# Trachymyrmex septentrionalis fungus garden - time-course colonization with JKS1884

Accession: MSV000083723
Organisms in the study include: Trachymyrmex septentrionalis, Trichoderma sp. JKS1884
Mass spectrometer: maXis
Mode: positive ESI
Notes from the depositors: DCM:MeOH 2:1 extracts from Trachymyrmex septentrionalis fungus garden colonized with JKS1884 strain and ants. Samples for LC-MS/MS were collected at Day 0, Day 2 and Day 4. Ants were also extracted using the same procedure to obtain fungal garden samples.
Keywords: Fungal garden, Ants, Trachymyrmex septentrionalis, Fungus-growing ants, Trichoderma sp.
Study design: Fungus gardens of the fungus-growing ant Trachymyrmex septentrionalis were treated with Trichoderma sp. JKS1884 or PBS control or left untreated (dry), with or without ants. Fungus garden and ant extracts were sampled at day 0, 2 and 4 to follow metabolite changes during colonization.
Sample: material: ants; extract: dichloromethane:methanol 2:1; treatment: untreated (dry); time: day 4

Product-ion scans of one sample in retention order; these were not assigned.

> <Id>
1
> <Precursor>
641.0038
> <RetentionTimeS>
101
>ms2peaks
	138.9939 57
	184.9933 70
	224.8899 49
	338.9011 51
	352.9668 49
	418.9056 61
	456.0022 57
	496.0696 63
	501.9928 78
	581.2546 50
	602.0192 999
	603.0180 118
	617.9785 64
	619.9659 80
	622.0216 78
	637.9855 62
	640.9974 206

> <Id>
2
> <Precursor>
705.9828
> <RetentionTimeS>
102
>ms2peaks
	102.9761 57
	348.8515 50
	392.0075 67
	449.1043 62
	538.0118 58
	582.0179 85
	602.0260 582
	644.0090 999
	645.0131 193
	677.9633 55
	705.9856 427

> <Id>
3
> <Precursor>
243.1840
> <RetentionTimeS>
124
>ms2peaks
	99.0524 73
	102.0964 999
	103.0592 53
	120.0908 63
	123.1210 194
	124.1263 107
	128.1146 166
	148.0824 58
	159.1201 75
	165.1005 81
	176.9392 67
	184.1678 53
	186.0342 67
	200.0864 70
	202.1071 99
	223.9979 62

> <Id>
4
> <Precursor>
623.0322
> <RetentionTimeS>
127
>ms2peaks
	287.9485 50
	289.9424 75
	329.9586 46
	331.9541 108
	351.9598 86
	353.9556 48
	393.9699 224
	413.9760 151
	415.9723 151
	455.9869 180
	457.9796 61
	475.9932 224
	477.9886 376
	540.0054 999
	541.0083 127
	558.0164 346
	559.0182 46
	623.0321 928

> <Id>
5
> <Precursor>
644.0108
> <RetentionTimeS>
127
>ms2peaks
	201.1348 68
	208.9724 75
	290.9745 65
	328.9948 85
	372.8836 64
	455.9793 146
	457.9850 72
	475.9958 114
	517.9974 176
	540.0043 135
	562.0245 78
	582.0262 128
	583.0510 89
	584.2455 65
	602.0156 999
	603.0322 142
	640.9894 68
	644.0125 916

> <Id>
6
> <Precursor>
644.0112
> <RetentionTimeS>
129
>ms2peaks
	207.9743 60
	248.0995 72
	307.2738 62
	309.9523 65
	319.9002 91
	393.9773 79
	413.9854 77
	455.9805 63
	518.0117 207
	519.9849 73
	537.9963 86
	538.0358 66
	582.0024 73
	602.0228 621
	603.0365 163
	637.9916 92
	639.9665 162
	644.0147 999

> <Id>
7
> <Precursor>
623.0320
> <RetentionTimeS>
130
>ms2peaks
	289.9416 76
	290.9283 53
	331.9530 139
	351.9594 89
	353.9567 50
	373.9646 51
	393.9688 225
	395.9670 49
	413.9764 145
	415.9720 152
	455.9857 218
	457.9834 68
	475.9939 243
	477.9883 404
	540.0060 999
	541.0086 127
	558.0179 308
	623.0332 929

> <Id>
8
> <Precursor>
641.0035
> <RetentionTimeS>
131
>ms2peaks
	98.0637 68
	136.0770 52
	250.9589 51
	257.0537 56
	327.1339 50
	351.9557 124
	353.2246 58
	371.9615 61
	455.9620 61
	519.0045 52
	540.0139 91
	560.9865 72
	601.9193 53
	602.0254 999
	603.0199 297
	610.4901 51
	631.0105 56
	640.9940 116

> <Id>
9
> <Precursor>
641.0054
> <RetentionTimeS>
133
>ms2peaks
	158.0208 46
	336.9431 46
	367.0874 60
	388.9500 61
	430.0643 47
	441.1503 45
	500.1715 45
	538.0135 66
	540.0023 82
	592.7181 48
	601.9687 118
	602.0200 999
	603.0378 110
	604.0434 55
	622.0339 59
	637.9899 80
	641.0023 131

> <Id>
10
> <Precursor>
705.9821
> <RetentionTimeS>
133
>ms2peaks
	277.9117 60
	279.9608 66
	422.0923 57
	468.2490 55
	582.0150 74
	595.9540 50
	602.0235 653
	603.0507 67
	622.0200 91
	640.9584 52
	643.9429 53
	644.0085 999
	645.0095 215
	679.9776 55
	685.9577 148
	686.9841 112
	705.9863 548

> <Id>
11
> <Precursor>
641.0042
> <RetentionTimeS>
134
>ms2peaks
	204.9774 90
	282.0844 54
	331.2140 70
	370.9031 66
	437.0766 62
	445.1387 71
	455.9819 56
	499.2324 53
	538.0089 73
	539.9896 113
	582.0042 73
	582.0350 120
	601.9571 53
	602.0234 999
	603.0292 201
	622.0361 55
	639.3627 52
	640.9961 192

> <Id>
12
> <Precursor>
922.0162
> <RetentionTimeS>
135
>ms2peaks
	222.1138 32
	280.9624 39
	301.0700 102
	303.2254 39
	305.1083 39
	305.1369 113
	378.0441 34
	521.9866 46
	590.8126 45
	622.0054 81
	622.0685 40
	644.0307 64
	687.9616 32
	707.2754 41
	789.9649 33
	922.0163 999

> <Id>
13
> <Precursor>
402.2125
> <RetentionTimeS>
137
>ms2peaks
	95.0948 45
	101.0326 48
	123.1213 151
	137.0995 45
	144.1100 49
	145.0538 168
	151.9915 74
	154.9715 52
	156.9860 41
	197.0447 40
	199.1078 49
	202.1090 999
	203.1112 113
	228.1243 118
	231.0600 41
	308.0551 47
	375.9544 51
	395.9447 40

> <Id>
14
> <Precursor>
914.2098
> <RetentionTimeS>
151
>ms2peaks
	231.1096 61
	234.1062 45
	291.1555 107
	293.1712 999
	294.1772 266
	295.1934 95
	298.9401 54
	301.0695 194
	391.9658 51
	408.0340 44
	491.1855 53
	524.1330 52
	533.9990 45
	635.0220 47
	644.0126 192
	743.4882 45
	804.0894 64
	883.1099 49

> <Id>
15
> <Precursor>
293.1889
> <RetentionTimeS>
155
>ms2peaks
	99.0481 37
	102.0970 202
	103.1043 33
	112.0682 25
	123.1198 202
	125.1017 25
	128.1133 41
	145.0534 210
	182.0794 27
	183.1168 34
	193.1423 72
	197.1088 28
	202.1104 999
	203.1146 145
	228.1232 48
	245.1477 23
	285.9011 24
	291.1268 28

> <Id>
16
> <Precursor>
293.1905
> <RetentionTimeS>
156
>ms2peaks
	101.0320 36
	102.0967 350
	123.1214 248
	124.1234 34
	128.1107 44
	140.1485 21
	145.0530 317
	193.1405 41
	202.1088 999
	203.1116 156
	228.1252 45

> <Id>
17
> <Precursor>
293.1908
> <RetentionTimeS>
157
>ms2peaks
	102.0969 302
	103.0992 27
	123.1203 144
	128.1100 27
	145.0526 246
	162.0802 35
	184.0970 23
	184.1634 21
	193.1408 50
	202.1079 999
	203.1127 121
	228.1248 56

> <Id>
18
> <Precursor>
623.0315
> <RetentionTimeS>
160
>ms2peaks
	287.9471 46
	289.9432 83
	290.9274 49
	331.9533 112
	351.9601 81
	353.9559 47
	393.9695 233
	395.9654 45
	413.9744 156
	415.9721 148
	455.9862 203
	457.9832 65
	475.9926 234
	477.9885 400
	540.0051 999
	541.0081 128
	558.0168 342
	623.0319 911

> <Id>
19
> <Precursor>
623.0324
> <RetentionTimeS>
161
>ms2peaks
	289.9432 76
	331.9535 113
	333.9493 51
	351.9600 93
	353.9535 55
	393.9700 223
	395.9659 53
	413.9769 146
	415.9717 157
	455.9855 223
	457.9835 67
	475.9924 248
	477.9888 426
	478.9923 48
	540.0057 999
	541.0096 113
	558.0181 343
	623.0329 896

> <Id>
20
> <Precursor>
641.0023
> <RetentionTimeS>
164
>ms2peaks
	183.1574 39
	189.0882 49
	231.0099 42
	273.1181 39
	276.1262 40
	320.9857 44
	325.1589 49
	350.1259 39
	378.2156 50
	477.9889 54
	514.7574 43
	518.0070 50
	530.1591 49
	570.1024 45
	597.2384 46
	601.0753 52
	602.0227 999
	603.0280 180

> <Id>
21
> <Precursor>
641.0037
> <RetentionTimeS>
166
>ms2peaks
	159.0373 54
	182.0847 45
	242.1079 51
	302.1140 45
	362.1555 51
	455.9927 60
	473.0167 51
	475.0337 44
	518.0172 102
	526.0178 44
	540.0040 98
	576.2403 48
	602.0255 999
	603.0352 165
	604.0361 48
	622.0235 128
	637.9686 80
	641.0063 125

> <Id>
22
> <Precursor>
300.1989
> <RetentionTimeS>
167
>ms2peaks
	99.0484 96
	116.1118 172
	123.1202 356
	143.0993 149
	144.1065 219
	145.0533 173
	159.0680 278
	159.1017 74
	162.0806 126
	168.1393 64
	170.0866 67
	176.0929 82
	202.1087 999
	203.1113 103
	216.1236 744
	217.1268 246
	227.1378 105
	245.1481 377

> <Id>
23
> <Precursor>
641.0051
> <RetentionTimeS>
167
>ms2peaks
	250.0819 55
	293.1759 57
	331.2137 54
	344.0187 58
	365.1117 49
	375.1111 65
	389.1831 51
	398.0413 54
	462.0538 57
	537.9965 55
	539.9988 64
	582.0178 55
	601.9235 50
	602.0189 999
	603.0156 165
	604.0320 61
	639.3241 55
	641.0042 263

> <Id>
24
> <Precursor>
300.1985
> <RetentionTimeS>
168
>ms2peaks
	115.0444 97
	116.1148 150
	123.1185 271
	144.1052 133
	145.0535 286
	159.0684 287
	162.0786 97
	201.1283 58
	202.1081 999
	203.1088 99
	216.1241 980
	217.1216 176
	225.1251 58
	227.1428 164
	228.1257 109
	245.1490 438
	250.1640 64
	284.1811 60

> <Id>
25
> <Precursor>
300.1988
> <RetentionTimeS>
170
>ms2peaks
	99.0499 87
	102.0935 76
	115.0416 74
	116.1110 132
	123.1200 368
	143.1160 101
	145.0513 240
	159.0686 235
	169.0962 75
	176.0968 63
	189.1268 74
	202.1083 999
	203.1141 95
	216.1227 903
	217.1241 151
	242.1417 99
	245.1511 267
	282.2723 62

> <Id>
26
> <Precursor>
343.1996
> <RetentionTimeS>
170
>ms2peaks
	95.0562 42
	109.1026 61
	116.0746 154
	123.1214 137
	131.0869 38
	145.0516 247
	171.0823 36
	199.1810 189
	202.1089 999
	202.9651 40
	203.1102 95
	215.1153 36
	228.1251 168
	229.1198 40
	243.1027 41
	301.1864 37
	324.2189 76
	341.1688 38

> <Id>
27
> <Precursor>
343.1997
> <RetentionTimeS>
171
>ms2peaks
	103.0969 45
	116.0760 115
	123.1201 91
	145.0521 162
	166.0385 56
	186.1218 50
	199.1792 64
	202.1081 999
	203.1144 127
	206.0516 44
	229.1563 87
	243.1648 49
	246.1291 46
	261.1367 62
	314.1430 54
	324.2186 59
	341.1647 49
	341.1917 62

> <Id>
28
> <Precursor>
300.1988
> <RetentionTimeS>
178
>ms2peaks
	95.0922 24
	99.0508 76
	101.0268 28
	102.0972 505
	115.0432 79
	123.1213 304
	143.1271 32
	145.0544 145
	146.0563 27
	159.0681 129
	176.0919 49
	193.1385 58
	202.1090 999
	203.1107 101
	216.1236 506
	217.1263 77
	228.1255 31
	284.1809 30

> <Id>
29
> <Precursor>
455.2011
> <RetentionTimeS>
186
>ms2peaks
	105.0766 109
	117.0549 54
	130.0711 78
	132.0844 684
	133.0904 66
	141.1043 45
	144.1072 50
	178.0884 999
	179.0894 148
	200.1407 194
	207.0318 52
	278.1025 127
	279.0999 54
	291.1696 68
	296.1154 740
	297.1136 275
	298.1254 48
	331.2133 43

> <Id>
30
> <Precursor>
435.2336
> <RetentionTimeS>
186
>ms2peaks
	98.1000 173
	115.0476 84
	120.0875 82
	132.0782 89
	133.0525 999
	140.0930 79
	144.1039 172
	151.0679 78
	201.1310 79
	228.1591 69
	229.1586 70
	241.1290 103
	245.1452 91
	258.1345 472
	259.1382 155
	276.1440 954
	277.1473 124
	355.1388 73

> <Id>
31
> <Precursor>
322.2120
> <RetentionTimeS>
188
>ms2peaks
	102.0976 988
	120.0847 530
	123.1216 999
	144.1007 519
	145.0515 818
	146.1183 542
	158.1129 446
	160.0769 423
	202.1132 683
	216.1290 513
	217.1261 609
	229.1180 457
	246.1357 767
	247.1305 457
	248.1364 688
	260.1464 632
	277.1489 637
	320.2480 474

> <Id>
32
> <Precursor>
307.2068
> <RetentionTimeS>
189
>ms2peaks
	99.0501 70
	101.0291 80
	115.0448 96
	116.1105 446
	117.1195 63
	123.1198 454
	145.1024 63
	159.0706 114
	176.0936 52
	200.1490 110
	202.1084 999
	203.1096 137
	216.1240 642
	217.1286 143
	218.1271 66
	228.1255 51
	242.1399 91
	249.1211 60

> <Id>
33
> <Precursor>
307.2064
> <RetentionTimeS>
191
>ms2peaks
	109.1066 70
	116.1114 437
	117.1143 79
	121.1023 66
	123.1210 211
	124.1250 67
	135.0843 73
	145.0548 129
	159.0664 244
	185.1002 62
	193.0825 94
	198.1863 115
	202.1080 999
	203.1132 103
	216.1246 587
	217.1256 70
	277.1691 69
	305.1458 82

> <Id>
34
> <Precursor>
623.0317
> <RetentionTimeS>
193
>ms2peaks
	269.9378 48
	287.9471 49
	289.9441 61
	329.9568 48
	331.9532 127
	351.9596 91
	353.9554 53
	393.9698 232
	413.9755 143
	415.9721 134
	455.9865 209
	457.9839 62
	475.9938 249
	477.9891 376
	540.0059 999
	541.0085 110
	558.0164 337
	623.0328 950

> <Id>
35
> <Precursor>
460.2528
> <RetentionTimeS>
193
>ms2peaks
	95.0938 77
	97.0960 67
	99.0555 54
	102.0973 999
	123.1214 354
	128.1099 67
	143.1254 81
	152.0776 58
	159.0655 75
	229.1070 62
	263.1126 57
	290.0828 55
	333.1266 72
	342.0361 55
	358.1063 59
	382.1628 69
	455.9876 58
	460.2510 164

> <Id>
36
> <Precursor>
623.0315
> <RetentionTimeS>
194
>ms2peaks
	269.9373 43
	287.9471 45
	289.9421 82
	331.9525 110
	351.9590 89
	353.9545 46
	393.9699 228
	413.9752 143
	415.9728 137
	455.9867 203
	457.9827 54
	475.9921 232
	477.9888 388
	478.9855 45
	540.0062 999
	541.0085 121
	558.0153 348
	623.0320 947

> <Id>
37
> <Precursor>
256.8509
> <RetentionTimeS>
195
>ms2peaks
	102.0965 503
	103.1008 76
	107.0956 66
	123.0879 71
	123.1213 446
	124.1260 93
	145.0534 272
	148.0449 118
	167.1104 72
	193.1435 75
	197.1189 72
	202.1100 999
	206.0495 69
	213.0534 120
	230.0848 68
	240.0660 112
	245.1530 102
	250.0358 81

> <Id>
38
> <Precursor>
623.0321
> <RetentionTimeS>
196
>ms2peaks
	289.9427 72
	331.9540 120
	351.9599 86
	353.9552 50
	373.9638 39
	393.9699 203
	395.9646 44
	413.9770 136
	415.9705 132
	455.9869 214
	457.9834 56
	475.9937 233
	477.9893 400
	540.0060 952
	541.0080 118
	558.0162 321
	559.0178 44
	623.0318 999

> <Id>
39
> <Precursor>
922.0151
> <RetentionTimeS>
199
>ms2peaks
	203.0641 112
	204.0623 30
	305.1713 45
	319.0814 29
	409.2285 36
	516.0426 31
	552.2234 33
	557.1806 30
	581.6077 40
	595.0080 38
	644.0082 51
	644.6281 32
	648.3865 35
	668.1036 31
	717.0869 35
	722.6449 42
	872.7359 37
	922.0186 999

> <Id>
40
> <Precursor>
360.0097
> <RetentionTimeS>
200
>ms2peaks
	95.0893 91
	115.0390 75
	176.0839 83
	199.1819 146
	202.1093 167
	203.0681 999
	203.1152 127
	204.0761 95
	216.1224 126
	217.1275 55
	219.0831 56
	221.0809 75
	233.0672 63
	237.0624 62
	245.1830 57
	269.0844 57
	319.1428 66
	324.2203 72

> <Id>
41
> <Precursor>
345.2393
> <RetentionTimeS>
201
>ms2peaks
	114.1323 999
	115.1344 48
	120.0856 98
	142.0945 25
	158.0939 25
	173.1284 22
	175.1214 278
	185.1048 72
	233.1651 276
	234.1713 47
	261.1602 104
	271.1779 50
	288.2032 93

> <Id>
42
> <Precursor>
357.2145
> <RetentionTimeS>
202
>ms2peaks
	100.0521 43
	115.0417 54
	123.1210 225
	140.1478 45
	143.0991 51
	145.0536 94
	159.0667 231
	184.1332 46
	202.1082 561
	203.1103 79
	215.0606 41
	216.1234 999
	217.1295 90
	228.1262 49
	233.0704 165
	242.1355 113
	245.1534 61
	324.2162 121

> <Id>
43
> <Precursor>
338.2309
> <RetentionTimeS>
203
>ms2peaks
	100.1178 999
	101.1186 91
	120.0859 212
	142.0904 87
	161.0947 95
	175.1184 592
	185.0882 102
	193.0875 105
	227.1765 171
	231.1385 87
	233.1654 514
	234.1689 139
	261.1585 135
	271.1764 137
	275.1678 90
	277.1452 87
	288.2022 409
	331.2188 98

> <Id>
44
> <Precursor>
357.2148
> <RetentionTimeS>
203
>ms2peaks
	99.0536 61
	102.0984 64
	115.0390 101
	123.1192 144
	124.1258 112
	140.1470 59
	143.0973 67
	145.0526 95
	159.0695 394
	202.1082 728
	203.1129 119
	216.1245 999
	217.1240 148
	233.0698 71
	245.1496 97
	319.1478 60
	324.2167 84
	341.2408 80

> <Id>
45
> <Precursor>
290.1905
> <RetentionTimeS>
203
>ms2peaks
	101.0300 102
	102.0956 197
	123.1211 177
	126.0537 67
	135.0931 58
	138.0939 95
	141.1009 54
	145.0525 219
	156.1101 56
	185.0955 69
	201.1260 51
	202.0835 77
	202.1080 999
	211.0965 53
	236.0540 147
	261.1419 54
	273.1543 72
	284.1900 89

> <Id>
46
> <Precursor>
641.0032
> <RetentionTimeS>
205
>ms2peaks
	213.1234 94
	277.1017 70
	317.1331 52
	331.1247 52
	338.1234 61
	359.1814 74
	373.9572 53
	393.0015 56
	423.1718 54
	457.9924 60
	540.0273 58
	551.2299 53
	582.0179 53
	589.2352 73
	602.0219 999
	603.0253 155
	637.9838 58
	641.0010 225

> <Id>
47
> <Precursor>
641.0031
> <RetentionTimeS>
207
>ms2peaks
	177.0967 54
	187.0695 54
	259.0694 54
	311.1576 63
	361.1392 54
	385.2341 66
	398.1527 58
	407.1987 61
	477.9849 56
	481.0768 61
	518.0100 62
	537.1304 54
	540.0062 63
	565.2711 54
	582.0086 81
	602.0201 999
	603.0311 228
	641.0008 303

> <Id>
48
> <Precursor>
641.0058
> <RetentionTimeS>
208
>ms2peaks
	155.0841 53
	243.0092 60
	290.1813 54
	309.1748 64
	310.1764 51
	340.1852 59
	363.1044 51
	370.2003 141
	448.8399 54
	499.9966 56
	539.0348 62
	541.0107 78
	582.0044 79
	582.0406 54
	602.0206 999
	603.0266 137
	622.0180 97
	626.1616 53

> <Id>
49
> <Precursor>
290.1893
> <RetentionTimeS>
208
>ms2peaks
	95.0920 83
	102.0935 68
	105.0412 68
	123.1197 493
	124.1098 68
	128.1064 106
	140.1448 94
	145.0511 231
	162.0747 67
	170.0851 64
	193.1446 72
	202.1093 999
	203.1098 150
	228.1251 78
	245.1524 227
	246.1506 92
	284.1840 141
	288.1954 130

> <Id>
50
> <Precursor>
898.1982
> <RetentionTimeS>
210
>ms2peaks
	120.0809 34
	276.1205 40
	277.1789 999
	278.1825 290
	299.0969 40
	345.0775 35
	413.1270 45
	446.1599 41
	497.9847 39
	567.2172 35
	589.1539 34
	613.2453 36
	622.0382 38
	644.0157 124
	649.4427 52
	720.6503 34
	797.9741 35
	882.1572 37

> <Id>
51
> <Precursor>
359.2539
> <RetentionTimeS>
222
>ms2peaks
	100.1173 623
	102.0961 230
	114.1327 341
	120.0847 312
	128.1077 68
	128.1474 999
	129.1482 125
	173.1387 72
	174.0908 74
	175.1222 231
	185.1035 209
	202.1140 71
	233.1664 320
	241.1899 62
	261.1590 109
	285.1934 86
	302.2188 171
	357.1919 58

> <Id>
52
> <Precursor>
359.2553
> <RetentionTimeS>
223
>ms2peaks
	100.1166 240
	102.0959 574
	114.1314 438
	115.1329 67
	120.0855 372
	123.1193 189
	128.1133 132
	128.1466 999
	156.1095 75
	174.0931 118
	175.1214 386
	176.1261 60
	185.1046 149
	186.0997 63
	233.1638 318
	261.1545 71
	285.1962 90
	302.2187 255

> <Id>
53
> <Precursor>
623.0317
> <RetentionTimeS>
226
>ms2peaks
	125.9961 46
	287.9469 47
	289.9431 71
	290.9286 45
	331.9536 118
	351.9603 82
	353.9552 45
	393.9704 192
	413.9768 157
	415.9728 138
	455.9865 194
	457.9821 72
	475.9930 223
	477.9879 402
	540.0053 999
	541.0071 115
	558.0159 344
	623.0319 941

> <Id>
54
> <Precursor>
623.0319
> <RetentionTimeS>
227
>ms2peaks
	269.9374 56
	289.9424 63
	331.9537 119
	351.9603 87
	353.9557 55
	373.9651 48
	393.9700 222
	413.9774 148
	415.9726 159
	455.9882 218
	457.9839 64
	475.9951 264
	477.9891 421
	478.9893 55
	540.0063 999
	541.0095 124
	558.0179 353
	623.0314 956

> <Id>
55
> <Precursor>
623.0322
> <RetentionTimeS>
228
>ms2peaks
	269.9377 44
	289.9422 77
	291.9385 40
	331.9533 122
	351.9598 92
	353.9561 45
	393.9704 246
	413.9766 141
	415.9718 167
	455.9868 205
	457.9817 66
	475.9940 209
	477.9888 403
	478.9868 45
	540.0056 999
	541.0080 121
	558.0175 324
	623.0319 965

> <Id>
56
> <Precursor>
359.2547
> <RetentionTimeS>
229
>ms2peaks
	100.1171 391
	101.1204 76
	114.1319 999
	115.1332 100
	120.0862 150
	133.1067 87
	156.1060 71
	187.0805 69
	189.1414 72
	199.1204 199
	207.1198 68
	215.1529 78
	217.0881 117
	233.1671 390
	234.1690 80
	240.1414 93
	299.2038 149
	316.2295 103

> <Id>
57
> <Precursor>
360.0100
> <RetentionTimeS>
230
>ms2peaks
	100.1172 307
	114.1323 999
	120.0839 320
	121.0844 88
	128.1122 168
	128.1459 110
	157.1084 64
	185.1044 64
	189.1328 106
	199.1242 169
	216.1193 88
	217.0844 255
	233.1626 478
	299.2105 117
	305.1392 64
	311.1463 153
	316.2353 165
	317.1742 66

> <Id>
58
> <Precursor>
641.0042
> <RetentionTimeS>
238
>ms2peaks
	163.0456 99
	193.1266 96
	234.1107 92
	267.1696 114
	342.0823 120
	362.1667 99
	385.9725 99
	536.9602 105
	538.0269 136
	572.0866 111
	582.0479 96
	602.0252 999
	603.0298 227
	618.9584 107
	631.0143 101
	631.5015 104
	637.9764 313
	641.0001 304

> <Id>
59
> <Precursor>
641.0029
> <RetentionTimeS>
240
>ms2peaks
	190.9746 80
	199.0308 78
	205.1104 70
	221.0215 91
	294.1316 102
	304.0505 76
	320.8628 79
	337.1627 66
	353.0952 79
	377.1729 69
	385.0773 87
	505.2587 67
	517.9981 81
	538.0292 91
	581.9955 66
	582.0266 69
	602.0240 999
	603.0153 260

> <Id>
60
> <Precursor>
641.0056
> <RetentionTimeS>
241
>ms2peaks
	185.0856 111
	231.0978 119
	261.1115 124
	266.1717 146
	277.1698 120
	323.1115 106
	333.2242 111
	455.9755 106
	499.9970 129
	518.9973 130
	523.1135 125
	550.5968 122
	553.2805 133
	602.0252 999
	603.0268 223
	604.0303 120
	622.0179 127
	639.3796 107

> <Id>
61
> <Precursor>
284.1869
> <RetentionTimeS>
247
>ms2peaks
	113.1310 75
	123.1244 132
	131.0103 61
	145.0501 253
	145.1107 62
	160.0818 62
	165.0995 63
	175.0213 64
	175.0702 95
	179.0194 65
	197.1364 75
	202.1089 999
	225.0981 79
	225.1333 67
	228.1337 82
	269.9379 80
	282.2802 105
	284.1873 65

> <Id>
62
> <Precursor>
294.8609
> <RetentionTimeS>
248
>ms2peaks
	95.0864 79
	102.0977 201
	105.0762 74
	107.0929 75
	123.0740 75
	123.1208 270
	137.0981 94
	145.0535 279
	146.0595 85
	162.0811 75
	197.1383 80
	201.1376 75
	202.1093 999
	203.1079 107
	216.1218 446
	235.1341 91
	245.1541 148
	267.0837 102

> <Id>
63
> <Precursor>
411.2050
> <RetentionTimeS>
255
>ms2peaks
	183.0733 24
	189.0853 49
	201.0743 47
	207.0918 88
	213.1323 26
	219.0899 98
	225.0798 116
	243.0921 245
	261.1016 999
	262.1060 130
	266.1039 25
	279.1126 149
	284.1156 20
	411.2023 24

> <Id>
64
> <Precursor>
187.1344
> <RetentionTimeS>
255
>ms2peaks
	99.0846 160
	105.0339 52
	105.0763 30
	109.0605 38
	109.1042 46
	123.1223 36
	141.1058 63
	141.1304 999
	142.1317 110
	143.1368 30
	154.0779 38
	157.0740 37
	172.0706 34
	180.0003 31
	182.9180 45

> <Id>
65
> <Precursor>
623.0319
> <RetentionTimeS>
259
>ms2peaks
	287.9483 44
	289.9431 63
	290.9270 45
	331.9539 112
	351.9597 82
	353.9566 56
	393.9693 184
	413.9783 131
	415.9727 141
	455.9867 189
	457.9818 66
	475.9928 231
	477.9891 384
	540.0054 999
	541.0083 99
	558.0168 326
	559.0189 43
	623.0326 883

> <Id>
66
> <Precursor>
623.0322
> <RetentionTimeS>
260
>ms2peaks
	287.9461 51
	289.9424 81
	291.9380 50
	331.9530 121
	333.9484 51
	351.9600 92
	353.9538 61
	393.9701 226
	413.9769 150
	415.9718 137
	455.9872 221
	457.9819 76
	475.9940 198
	477.9886 425
	540.0062 999
	541.0096 126
	558.0169 359
	623.0320 948

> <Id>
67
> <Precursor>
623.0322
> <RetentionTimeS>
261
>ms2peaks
	289.9439 67
	291.9366 41
	331.9532 113
	351.9588 66
	373.9635 45
	393.9702 189
	395.9629 44
	413.9756 121
	415.9721 114
	455.9863 194
	457.9843 57
	475.9930 216
	477.9886 359
	478.9890 54
	540.0054 999
	541.0078 108
	558.0171 321
	623.0317 973

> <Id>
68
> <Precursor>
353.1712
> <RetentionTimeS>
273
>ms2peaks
	103.0588 80
	107.0916 82
	123.1211 95
	137.0947 71
	145.0582 88
	147.1209 95
	149.1337 103
	173.0970 72
	191.1419 71
	195.1386 100
	202.1065 174
	259.2047 126
	265.9498 72
	284.1908 98
	306.2057 173
	309.9505 78
	331.2333 65
	353.1706 999

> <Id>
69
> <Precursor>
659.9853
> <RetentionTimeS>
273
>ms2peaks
	147.0455 48
	150.0613 48
	185.0994 168
	203.0850 60
	203.1135 123
	239.1366 42
	267.1763 45
	285.1472 75
	313.1777 556
	314.1786 112
	328.1616 50
	331.1888 999
	332.1930 188
	345.1701 112
	346.1719 47
	353.1724 54
	369.1341 82
	622.0244 97

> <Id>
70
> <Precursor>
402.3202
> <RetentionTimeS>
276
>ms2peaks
	95.0925 77
	111.0882 82
	121.1050 81
	123.1198 55
	125.1367 59
	135.1147 55
	139.1127 72
	144.1059 188
	149.1372 84
	171.0658 57
	205.1992 151
	223.2078 252
	224.2045 60
	255.1620 69
	269.1729 61
	325.2360 407
	326.2372 62
	402.3181 999

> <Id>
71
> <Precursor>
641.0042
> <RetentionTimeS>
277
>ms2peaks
	201.1583 146
	203.0549 166
	205.1325 144
	219.1039 141
	223.1470 133
	249.1525 168
	296.9669 124
	331.0865 206
	374.1898 126
	411.0415 157
	425.1374 122
	453.9854 126
	464.9308 153
	477.1401 124
	524.9382 126
	543.0164 181
	602.0204 999
	622.0153 210

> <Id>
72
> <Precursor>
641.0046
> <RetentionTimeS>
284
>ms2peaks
	153.0930 155
	175.0974 143
	222.9566 111
	230.0143 137
	260.0425 143
	263.1482 115
	285.9608 127
	294.1342 111
	299.1234 133
	394.0683 115
	395.1798 133
	406.2260 129
	423.2196 131
	439.2285 129
	561.9999 113
	602.0184 999
	603.0413 243
	641.0062 273

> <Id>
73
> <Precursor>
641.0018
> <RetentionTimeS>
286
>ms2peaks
	103.0131 121
	159.1209 78
	160.0057 78
	169.1070 74
	216.9556 71
	233.0753 114
	251.1771 86
	290.9805 120
	295.0825 88
	455.9747 121
	493.2381 113
	540.0081 81
	558.7606 70
	582.0333 76
	602.0258 999
	603.0267 92
	622.0310 77
	640.9951 197

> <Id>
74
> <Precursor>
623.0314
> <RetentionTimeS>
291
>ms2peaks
	269.9371 56
	289.9433 63
	329.9567 48
	331.9529 117
	351.9592 93
	353.9549 56
	393.9694 238
	395.9674 53
	413.9775 153
	415.9724 134
	455.9860 184
	457.9830 73
	475.9925 244
	477.9889 390
	540.0057 999
	541.0117 105
	558.0162 321
	623.0327 858
